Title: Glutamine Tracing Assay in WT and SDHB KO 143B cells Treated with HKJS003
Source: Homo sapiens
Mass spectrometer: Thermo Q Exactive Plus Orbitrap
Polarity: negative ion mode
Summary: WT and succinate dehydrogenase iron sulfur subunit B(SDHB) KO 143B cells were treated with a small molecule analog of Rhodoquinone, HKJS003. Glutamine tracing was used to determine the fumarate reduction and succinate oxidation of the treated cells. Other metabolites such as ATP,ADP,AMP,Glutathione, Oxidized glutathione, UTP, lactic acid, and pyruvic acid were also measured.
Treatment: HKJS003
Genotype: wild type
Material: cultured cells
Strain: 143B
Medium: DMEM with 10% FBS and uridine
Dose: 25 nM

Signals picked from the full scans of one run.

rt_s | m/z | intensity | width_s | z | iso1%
603 | 239.069 | 7.8e4 | 4 | - | -
603 | 97.003 | 7.8e4 | 9 | - | -
603 | 256.085 | 7.7e4 | 6 | - | -
603 | 139.014 | 7.6e4 | 9 | - | -
603 | 187.081 | 7.5e4 | 6 | - | -
603 | 259.095 | 7.2e4 | 7 | - | -
603 | 231.089 | 7.2e4 | 4 | - | -
603 | 101.034 | 7.2e4 | 33 | - | -
603 | 116.079 | 7.1e4 | 9 | - | -
603 | 235.074 | 7.0e4 | 4 | - | -
603 | 240.100 | 6.9e4 | 4 | - | -
603 | 249.090 | 6.7e4 | 9 | - | -
603 | 257.080 | 6.7e4 | 4 | - | -
603 | 129.030 | 6.7e4 | 9 | - | -
603 | 97.028 | 6.6e4 | 20 | - | -
603 | 119.043 | 6.5e4 | 6 | - | -
603 | 268.096 | 6.5e4 | 4 | - | -
603 | 253.121 | 6.4e4 | 4 | - | -
603 | 279.100 | 6.2e4 | 6 | - | -
603 | 229.073 | 6.2e4 | 6 | - | -
603 | 87.019 | 6.1e4 | 16 | - | -
603 | 140.034 | 6.0e4 | 9 | - | -
603 | 130.050 | 6.0e4 | 6 | - | -
603 | 247.095 | 6.0e4 | 6 | - | -
603 | 238.073 | 5.9e4 | 4 | - | -
603 | 221.068 | 5.7e4 | 6 | - | -
603 | 226.085 | 5.7e4 | 4 | - | -
603 | 245.079 | 5.6e4 | 4 | - | -
603 | 227.094 | 5.4e4 | 4 | - | -
603 | 280.096 | 5.4e4 | 4 | - | -
603 | 260.116 | 5.1e4 | 4 | - | -
603 | 244.120 | 5.1e4 | 4 | - | -
604 | 352.850 | 1.2e5 | 32 | 1 | 29
604 | 190.048 | 8.4e4 | 13 | - | -
604 | 155.071 | 7.8e4 | 17 | - | -
604 | 99.044 | 7.5e4 | 62 | - | -
604 | 133.065 | 7.0e4 | 33 | - | -
604 | 96.044 | 6.4e4 | 22 | - | -
604 | 194.062 | 5.3e4 | 10 | - | -
606 | 98.973 | 5.8e4 | 6 | - | -
